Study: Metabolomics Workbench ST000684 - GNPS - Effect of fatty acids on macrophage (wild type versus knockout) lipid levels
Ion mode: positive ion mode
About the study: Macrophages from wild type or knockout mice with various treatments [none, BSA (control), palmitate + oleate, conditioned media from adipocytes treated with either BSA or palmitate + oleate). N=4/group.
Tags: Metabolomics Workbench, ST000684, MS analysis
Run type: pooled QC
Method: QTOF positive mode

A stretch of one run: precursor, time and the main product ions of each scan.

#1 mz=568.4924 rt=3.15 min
mass/charge = 59.061; 109.101; 149.127; 215.183; 235.206; 265.222; 279.231; 293.252; 323.215; 354.343; 373.104; 373.306; 377.344; 401.339; 401.365; 417.369; 479.410; 487.439; 497.434; 508.365; 510.213; 515.446; 533.406; 533.455; 550.402; 550.441; 551.415; 551.470
Intensity = 14; 16; 28; 18; 28; 30; 36; 31; 22; 63; 18; 18; 18; 34; 18; 47; 47; 51; 192; 28; 14; 474; 14; 1000; 50; 36; 22; 573

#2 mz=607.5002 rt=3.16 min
mass/charge = 59.060; 301.140; 323.227; 329.243; 365.154; 384.333; 431.375; 449.314; 477.330; 547.238; 547.415; 549.364; 571.431; 572.443; 572.466; 589.472; 589.525; 590.429; 590.482; 605.567; 607.498
Intensity = 24; 705; 942; 472; 21; 11; 23; 17; 12; 19; 19; 19; 26; 19; 13; 66; 26; 13; 69; 13; 1000

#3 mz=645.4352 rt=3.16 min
mass/charge = 301.082; 301.140; 329.241; 343.170; 367.282; 459.278; 460.275; 470.354; 585.394; 610.431; 628.463; 645.429
Intensity = 25; 1000; 10; 10; 153; 12; 17; 12; 28; 48; 11; 206

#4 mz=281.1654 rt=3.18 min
mass/charge = 57.069; 66.042; 81.070; 84.082; 93.035; 95.041; 121.026; 122.031; 123.032; 149.022; 150.026; 151.027; 155.146; 205.086; 206.090; 207.091; 263.237; 281.165
Intensity = 12; 10; 14; 12; 15; 12; 53; 39; 35; 499; 780; 1000; 10; 26; 54; 136; 18; 276

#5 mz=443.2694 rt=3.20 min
mass/charge = 309.210; 322.195; 323.225; 324.231; 383.248; 443.267
Intensity = 247; 14; 1000; 18; 188; 258

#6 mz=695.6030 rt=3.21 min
mass/charge = 59.062; 350.305; 351.308; 580.540; 635.460; 677.453; 695.597
Intensity = 14; 19; 1000; 99; 70; 24; 331

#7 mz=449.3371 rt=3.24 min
mass/charge = 59.062; 104.992; 171.148; 307.246; 315.231; 348.287; 367.284; 389.258; 389.357; 405.263; 408.321; 408.362; 417.328; 431.266; 431.343; 431.371; 431.400; 432.340; 449.341
Intensity = 397; 12; 8; 16; 7; 16; 148; 146; 12; 20; 10; 10; 8; 5; 10; 10; 8; 8; 1000

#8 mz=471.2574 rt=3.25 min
mass/charge = 59.063; 59.069; 86.071; 101.108; 113.060; 113.067; 247.136; 301.137; 323.233; 326.288; 351.262; 367.283; 377.213; 390.385; 400.365; 408.386; 411.173; 411.265; 411.295; 413.265; 415.295; 418.379; 436.381; 436.409; 454.391; 454.423; 471.258
Intensity = 43; 23; 33; 15; 7; 14; 25; 22; 12; 23; 12; 25; 19; 19; 19; 20; 13; 20; 39; 159; 20; 92; 149; 27; 34; 27; 1000

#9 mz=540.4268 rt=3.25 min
mass/charge = 131.084; 133.100; 145.101; 149.097; 165.091; 189.093; 191.105; 193.088; 207.101; 209.117; 211.097; 217.084; 235.095; 237.180; 253.106; 271.116; 284.177; 327.200; 459.400; 469.382; 481.228; 487.383; 487.422; 505.427; 522.410; 522.433; 523.403; 540.430
Intensity = 23; 31; 16; 19; 84; 43; 283; 42; 69; 69; 89; 31; 134; 29; 370; 85; 34; 34; 35; 30; 46; 51; 69; 243; 51; 32; 668; 1000

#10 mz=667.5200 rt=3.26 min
mass/charge = 88.111; 147.062; 259.188; 279.165; 301.141; 309.210; 317.212; 323.225; 371.306; 371.329; 372.324; 383.243; 383.263; 485.211; 547.238; 549.259; 607.378; 607.407; 607.499; 611.369; 614.165; 631.436; 632.484; 649.506; 650.355; 650.427; 650.461; 667.522
Intensity = 25; 14; 21; 14; 70; 124; 13; 811; 40; 31; 101; 54; 34; 17; 18; 13; 23; 30; 890; 14; 14; 19; 21; 19; 43; 22; 43; 1000

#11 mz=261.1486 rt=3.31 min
mass/charge = 54.985; 57.071; 98.975; 99.978; 111.081; 138.999; 139.999; 140.965; 141.004; 142.044; 159.000; 159.034; 159.977; 160.001; 160.033; 177.064; 200.058; 201.029; 201.064; 220.062; 226.153; 226.167; 244.134; 261.152
Intensity = 25; 26; 1000; 96; 24; 13; 200; 27; 109; 40; 151; 151; 14; 66; 282; 45; 96; 128; 138; 117; 51; 51; 158; 115

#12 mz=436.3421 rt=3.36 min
mass/charge = 71.085; 88.115; 113.135; 149.021; 167.033; 195.121; 217.051; 261.043; 261.149; 264.960; 279.157; 376.326; 377.115; 377.129; 383.300; 391.289; 395.088; 395.101; 395.292; 401.291; 401.328; 418.346; 419.233; 419.305; 419.314; 419.332; 419.373; 436.345
Intensity = 12; 17; 13; 344; 51; 14; 18; 42; 42; 15; 52; 15; 12; 58; 12; 458; 12; 14; 16; 9; 26; 15; 12; 32; 15; 11; 92; 1000

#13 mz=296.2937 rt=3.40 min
mass/charge = 121.027; 149.023; 205.085; 279.160; 296.295
Intensity = 35; 1000; 175; 189; 85

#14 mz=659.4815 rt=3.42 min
mass/charge = 87.043; 89.059; 117.088; 124.082; 131.068; 133.085; 177.111; 183.204; 221.136; 265.167; 297.311; 301.136; 309.193; 353.225; 381.302; 385.370; 441.275; 484.385; 516.325; 524.814; 525.334; 624.466; 642.451; 650.970; 651.462; 652.435; 657.179; 659.483
Intensity = 10; 30; 11; 11; 9; 48; 46; 9; 9; 21; 10; 19; 19; 12; 7; 17; 11; 7; 10; 8; 10; 13; 9; 98; 50; 20; 9; 1000

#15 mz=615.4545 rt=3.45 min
mass/charge = 85.100; 89.058; 133.085; 177.110; 199.121; 245.222; 246.226; 263.243; 281.246; 282.249; 299.262; 300.252; 300.267; 317.269; 318.274; 337.130; 341.339; 439.341; 472.278; 480.794; 562.496; 580.504; 598.445; 598.516; 606.939; 607.440; 613.477; 615.453
Intensity = 6; 23; 35; 13; 7; 7; 6; 11; 44; 41; 16; 12; 6; 25; 30; 6; 12; 7; 8; 13; 24; 38; 10; 39; 103; 42; 15; 1000

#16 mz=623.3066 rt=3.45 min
mass/charge = 59.063; 184.076; 345.146; 418.344; 454.358; 507.356; 563.218; 563.408; 588.409; 588.452; 605.427; 606.470; 623.303
Intensity = 67; 16; 7; 6; 5; 5; 11; 18; 6; 10; 8; 23; 1000

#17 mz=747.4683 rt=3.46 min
mass/charge = 163.110; 177.088; 184.071; 219.173; 248.102; 250.119; 276.096; 294.109; 356.151; 382.122; 382.146; 400.153; 438.206; 456.222; 488.170; 488.195; 506.194; 544.241; 544.263; 562.259; 600.301; 600.331; 618.319; 674.381; 729.544; 730.443; 747.473
Intensity = 43; 39; 20; 25; 28; 13; 187; 68; 11; 12; 69; 72; 138; 52; 16; 40; 288; 40; 18; 444; 84; 22; 1000; 371; 53; 216; 686

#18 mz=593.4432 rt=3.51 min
mass/charge = 89.060; 133.085; 177.111; 199.126; 221.137; 265.164; 279.232; 280.237; 309.191; 341.344; 353.221; 385.368; 450.276; 458.787; 540.453; 558.455; 575.469; 576.349; 576.412; 576.472; 584.930; 585.432; 591.370; 593.442
Intensity = 22; 37; 27; 7; 13; 6; 11; 8; 7; 11; 6; 8; 7; 13; 6; 32; 17; 7; 6; 30; 120; 59; 6; 1000

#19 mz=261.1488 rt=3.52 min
mass/charge = 54.985; 98.975; 99.977; 133.074; 139.003; 140.003; 141.012; 144.094; 159.002; 159.028; 159.997; 160.033; 180.979; 201.056; 208.160; 220.059; 226.179; 261.152
Intensity = 70; 1000; 286; 108; 111; 222; 56; 56; 30; 237; 104; 59; 95; 366; 135; 70; 141; 38

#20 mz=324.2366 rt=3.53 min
mass/charge = 55.060; 69.075; 88.109; 95.089; 97.072; 101.062; 109.094; 112.076; 121.028; 123.118; 128.057; 146.063; 149.023; 156.067; 179.179; 205.088; 231.126; 241.150; 242.247; 264.268; 264.280; 279.160; 282.174; 282.976; 289.210; 306.183; 307.210; 324.235
Intensity = 13; 23; 13; 6; 15; 11; 6; 159; 7; 34; 7; 100; 105; 10; 15; 56; 12; 14; 28; 10; 10; 142; 26; 14; 21; 14; 11; 1000

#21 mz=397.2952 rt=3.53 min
mass/charge = 59.062; 88.117; 109.106; 119.020; 119.084; 149.020; 155.030; 173.043; 207.096; 285.167; 323.232; 337.200; 337.239; 338.323; 347.309; 365.301; 379.270; 379.363; 380.317; 397.296
Intensity = 71; 18; 13; 14; 53; 31; 78; 67; 19; 214; 35; 59; 24; 47; 12; 55; 88; 25; 13; 1000

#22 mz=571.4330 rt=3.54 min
mass/charge = 89.059; 133.084; 155.099; 177.112; 221.140; 301.142; 309.185; 341.344; 353.213; 355.795; 385.355; 397.257; 413.269; 428.273; 428.766; 436.777; 447.400; 451.311; 511.193; 535.440; 536.471; 553.460; 554.417; 554.455; 554.494; 562.911; 563.412; 571.427
Intensity = 28; 89; 15; 48; 27; 34; 24; 33; 27; 15; 13; 20; 98; 20; 14; 16; 17; 11; 24; 24; 15; 18; 25; 15; 12; 208; 103; 1000

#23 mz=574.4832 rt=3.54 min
mass/charge = 101.109; 109.100; 149.023; 205.086; 235.167; 277.215; 278.276; 279.159; 279.230; 296.190; 317.252; 411.329; 413.333; 427.327; 442.327; 455.362; 469.383; 472.120; 473.351; 487.381; 507.398; 521.420; 521.443; 525.410; 533.308; 539.452; 556.431; 557.457
Intensity = 15; 15; 604; 441; 20; 98; 22; 1000; 125; 39; 28; 50; 14; 58; 15; 19; 15; 38; 33; 23; 16; 18; 30; 16; 16; 113; 21; 565

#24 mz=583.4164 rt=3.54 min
mass/charge = 59.063; 125.094; 133.096; 189.167; 219.171; 285.241; 303.251; 305.221; 413.254; 547.468; 547.521; 548.501; 565.402; 565.438; 565.453; 565.476; 566.228; 566.262; 583.412
Intensity = 10; 23; 48; 19; 52; 35; 85; 49; 14; 33; 33; 131; 174; 50; 25; 50; 174; 310; 1000

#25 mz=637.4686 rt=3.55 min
mass/charge = 59.061; 133.086; 247.058; 337.026; 337.222; 341.356; 359.308; 385.375; 393.074; 393.094; 413.269; 415.281; 449.137; 449.155; 525.181; 525.200; 577.233; 577.339; 579.362; 581.246; 601.422; 602.507; 619.431; 628.944; 628.981; 629.460; 635.919; 637.476
Intensity = 111; 36; 23; 79; 20; 20; 20; 28; 59; 50; 51; 29; 30; 20; 233; 88; 26; 86; 61; 832; 35; 18; 36; 117; 45; 132; 36; 1000

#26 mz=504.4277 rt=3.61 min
mass/charge = 59.064; 88.112; 119.084; 125.057; 149.023; 157.086; 165.092; 174.131; 187.149; 205.122; 226.177; 261.962; 313.268; 313.294; 324.224; 324.239; 327.281; 327.291; 341.309; 391.281; 428.365; 446.371; 460.183; 469.354; 487.233; 487.292; 487.365; 504.426
Intensity = 40; 22; 17; 20; 98; 32; 92; 36; 20; 24; 15; 17; 81; 17; 18; 22; 30; 49; 39; 69; 1000; 502; 26; 441; 18; 77; 50; 811

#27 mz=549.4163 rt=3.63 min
mass/charge = 89.059; 133.085; 177.111; 199.126; 221.139; 251.197; 265.162; 271.124; 279.235; 309.190; 317.108; 341.340; 384.328; 385.368; 406.249; 414.757; 414.782; 415.260; 489.254; 503.297; 532.279; 532.398; 532.431; 532.454; 540.903; 541.406; 547.328; 549.414
Intensity = 46; 70; 56; 11; 35; 9; 16; 10; 12; 22; 37; 16; 12; 20; 32; 17; 9; 10; 97; 16; 32; 17; 16; 30; 292; 109; 14; 1000

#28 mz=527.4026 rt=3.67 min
mass/charge = 57.071; 59.064; 89.060; 117.089; 133.085; 155.098; 177.111; 199.129; 221.136; 243.154; 253.289; 265.166; 309.198; 341.329; 341.348; 353.214; 384.238; 385.364; 392.749; 397.246; 441.274; 459.278; 492.418; 503.312; 510.365; 518.890; 519.393; 527.404
Intensity = 11; 8; 61; 9; 82; 9; 55; 13; 28; 12; 9; 14; 12; 11; 22; 13; 28; 11; 31; 8; 12; 10; 8; 23; 28; 405; 97; 1000

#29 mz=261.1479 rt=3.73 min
mass/charge = 54.985; 98.976; 99.013; 99.979; 139.999; 141.005; 158.994; 159.032; 159.993; 160.036; 200.947; 201.056; 244.157
Intensity = 37; 1000; 123; 340; 88; 177; 125; 187; 188; 172; 105; 386; 39

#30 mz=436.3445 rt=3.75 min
mass/charge = 71.086; 87.042; 88.119; 113.134; 135.074; 149.023; 157.087; 167.033; 195.120; 217.061; 261.038; 261.149; 264.961; 279.155; 279.164; 321.063; 377.124; 391.285; 395.101; 400.349; 401.332; 401.356; 418.383; 418.392; 419.321; 419.372; 436.344
Intensity = 26; 10; 7; 25; 12; 438; 13; 58; 14; 27; 38; 52; 8; 34; 30; 14; 100; 623; 36; 10; 26; 47; 26; 29; 37; 103; 1000
